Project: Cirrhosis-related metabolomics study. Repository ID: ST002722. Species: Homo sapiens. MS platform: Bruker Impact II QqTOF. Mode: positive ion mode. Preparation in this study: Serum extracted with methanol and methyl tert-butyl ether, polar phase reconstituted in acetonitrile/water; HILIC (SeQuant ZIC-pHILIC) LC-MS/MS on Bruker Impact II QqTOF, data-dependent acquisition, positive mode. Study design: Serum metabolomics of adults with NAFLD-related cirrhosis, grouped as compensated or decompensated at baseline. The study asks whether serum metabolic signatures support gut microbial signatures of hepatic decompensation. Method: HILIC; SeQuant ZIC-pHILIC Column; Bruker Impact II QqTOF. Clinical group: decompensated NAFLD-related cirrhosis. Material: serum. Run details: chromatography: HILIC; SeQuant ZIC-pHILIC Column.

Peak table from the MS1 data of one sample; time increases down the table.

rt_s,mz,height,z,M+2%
255,815.167,1.4e3,-,-
255,865.397,1.4e3,-,-
255,850.391,1.4e3,-,-
255,871.201,1.4e3,-,-
255,823.772,1.4e3,-,-
255,891.616,1.4e3,-,-
255,721.672,1.3e3,-,-
255,799.552,1.3e3,-,-
255,861.997,1.3e3,-,-
255,731.010,1.3e3,3,-
255,814.967,1.2e3,-,-
255,882.807,1.2e3,-,-
255,768.333,1.2e3,-,-
255,880.603,1.2e3,-,-
255,820.772,1.2e3,-,-
255,839.378,1.2e3,-,-
255,736.180,1.2e3,3,-
255,810.158,1.2e3,-,-
255,920.630,1.2e3,-,-
255,696.988,1.2e3,3,-
255,858.597,1.1e3,-,-
255,871.395,1.1e3,-,-
255,882.412,1.1e3,-,-
255,911.631,1.1e3,-,-
255,908.624,1.1e3,-,-
255,945.401,1.1e3,-,-
255,811.565,1.1e3,-,-
255,817.769,1.0e3,-,-
255,782.747,9.6e2,-,-
257,760.530,2.5e3,-,-
257,803.759,2.4e3,-,-
257,818.568,2.3e3,-,-
257,798.153,2.3e3,-,-
257,791.952,2.3e3,-,-
257,783.544,2.2e3,-,-
257,789.149,2.2e3,-,-
257,847.585,2.1e3,-,-
257,786.148,2.1e3,-,-
257,771.737,2.1e3,-,-
257,771.936,2.1e3,-,-
257,777.341,2.1e3,-,-
257,824.171,2.0e3,-,-
257,847.388,1.9e3,-,-
257,786.595,1.9e3,-,-
257,414.300,1.9e3,-,-
257,777.738,1.9e3,-,-
257,756.928,1.8e3,-,-
257,801.153,1.8e3,-,-
257,844.786,1.7e3,-,-
257,844.587,1.7e3,-,-
257,829.578,1.7e3,1,-
257,724.006,1.7e3,-,-
257,719.002,1.6e3,-,-
257,812.167,1.6e3,-,-
257,728.840,1.6e3,-,-
257,897.617,1.5e3,-,-
257,856.194,1.5e3,-,-
257,850.191,1.5e3,-,-
257,804.156,1.5e3,-,-
257,862.594,1.5e3,-,-
257,745.717,1.5e3,-,-
257,738.680,1.5e3,-,-
257,719.304,1.4e3,-,-
257,801.356,1.4e3,-,-
257,833.379,1.4e3,-,-
257,862.397,1.4e3,-,-
257,783.941,1.4e3,-,-
257,741.016,1.4e3,-,-
257,709.162,1.3e3,-,-
257,716.832,1.3e3,-,-
257,844.983,1.3e3,-,-
257,697.486,1.3e3,-,-
257,865.200,1.3e3,-,-
257,838.384,1.3e3,-,-
257,842.383,1.3e3,-,-
257,956.664,1.3e3,-,-
257,927.141,1.3e3,-,-
257,753.024,1.2e3,-,-
257,853.989,1.2e3,-,-
257,702.324,1.2e3,-,-
257,689.816,1.1e3,-,-
257,879.810,1.1e3,-,-
260,701.561,2.4e3,-,-
260,833.179,2.1e3,-,-
260,760.582,2.0e3,-,-
260,786.541,1.9e3,-,-
260,742.717,1.9e3,-,-
260,786.744,1.8e3,-,-
260,864.999,1.5e3,-,-
260,804.555,1.4e3,-,-
260,784.581,1.4e3,-,-
260,845.185,1.4e3,-,-
260,829.568,1.4e3,-,-
260,699.662,1.3e3,-,-
264,570.356,1.4e3,-,-
264,978.673,1.1e3,-,-
267,136.038,2.1e3,-,-
269,989.661,1.6e3,-,-
269,554.391,9.9e2,-,-
272,518.324,9.6e2,-,-
272,675.309,8.7e2,-,-
272,789.880,6.8e2,-,-
275,267.143,1.4e3,-,-
275,690.478,1.0e3,-,-
275,903.636,8.6e2,-,-
275,684.981,7.6e2,2,-
275,961.652,7.1e2,-,-
278,454.293,1.9e3,-,-
278,417.239,1.5e3,-,-
278,535.325,1.1e3,-,-
278,963.652,9.6e2,-,-
281,933.602,1.5e3,1,-
281,202.052,1.2e3,-,-
281,827.182,9.1e2,-,-
281,960.629,7.5e2,-,-
281,663.462,5.9e2,-,-
284,130.064,2.5e3,-,-
284,419.255,1.2e3,-,-
287,958.613,1.3e3,1,-
287,314.179,1.3e3,-,-
287,516.300,1.2e3,-,-
287,429.282,7.8e2,-,-
287,729.337,6.9e2,-,-
290,932.597,2.4e3,-,-
290,168.101,1.6e3,-,-
290,193.106,1.4e3,-,-
290,167.070,1.1e3,-,-
290,394.241,7.8e2,-,-
290,871.007,6.4e2,-,-
293,116.070,2.2e3,-,-
293,125.095,2.2e3,-,-
293,437.266,2.1e3,-,-
293,131.117,1.4e3,-,-
293,149.059,1.0e3,-,-
293,954.581,1.0e3,-,-
293,711.825,9.5e2,-,-
293,765.707,8.3e2,-,-
293,662.166,8.0e2,-,-
293,682.480,7.3e2,-,-
293,755.359,6.9e2,-,-
293,758.191,6.6e2,-,-
295,633.256,1.5e3,1,-
295,146.059,1.4e3,-,-
295,660.161,1.4e3,-,-
295,125.070,1.1e3,-,-
295,692.319,9.9e2,-,-
295,151.095,9.2e2,-,-
295,689.652,8.2e2,-,-
295,453.282,7.4e2,-,-
295,859.793,7.0e2,-,-
298,772.871,1.4e3,-,-
298,478.197,1.3e3,-,-
298,759.925,7.6e2,-,-
298,729.170,7.0e2,-,-
301,601.335,1.3e3,-,-
301,518.331,1.3e3,-,-
301,142.085,1.2e3,-,-
301,680.478,1.2e3,-,-
301,583.757,1.1e3,-,-
304,802.496,1.2e3,-,-
304,784.551,1.1e3,-,-
304,735.851,7.7e2,-,-
307,253.127,2.5e3,-,-
307,191.126,2.0e3,-,-
307,137.095,1.8e3,-,-
307,449.337,1.7e3,-,-
307,270.153,1.4e3,-,-
307,758.530,1.1e3,-,-
307,773.032,1.0e3,-,-
307,709.665,9.4e2,-,-
307,706.664,9.2e2,-,-
307,246.205,8.3e2,-,-
310,979.588,1.2e3,-,-
310,694.820,1.1e3,-,-
310,731.009,1.1e3,-,-
310,733.689,1.0e3,-,-
310,794.948,1.0e3,-,-
310,704.160,7.5e2,-,-
313,546.254,1.9e3,-,-
313,775.206,1.4e3,-,-
313,830.378,1.3e3,-,-
313,735.361,1.2e3,-,-
313,744.017,9.7e2,-,-
313,122.096,9.3e2,-,-
313,712.160,9.2e2,-,-
313,685.479,8.9e2,-,-
313,736.674,8.8e2,-,-
316,750.854,1.7e3,-,-
316,884.559,1.4e3,-,-
316,818.365,1.2e3,-,-
316,768.198,1.1e3,-,-
316,721.671,1.0e3,3,-
316,838.785,9.3e2,-,-
316,701.987,8.9e2,-,-
316,856.791,8.6e2,-,-
316,768.737,8.1e2,-,-
319,739.012,1.4e3,-,-
319,850.389,1.3e3,-,-
319,724.505,1.2e3,-,-
319,748.690,1.2e3,-,-
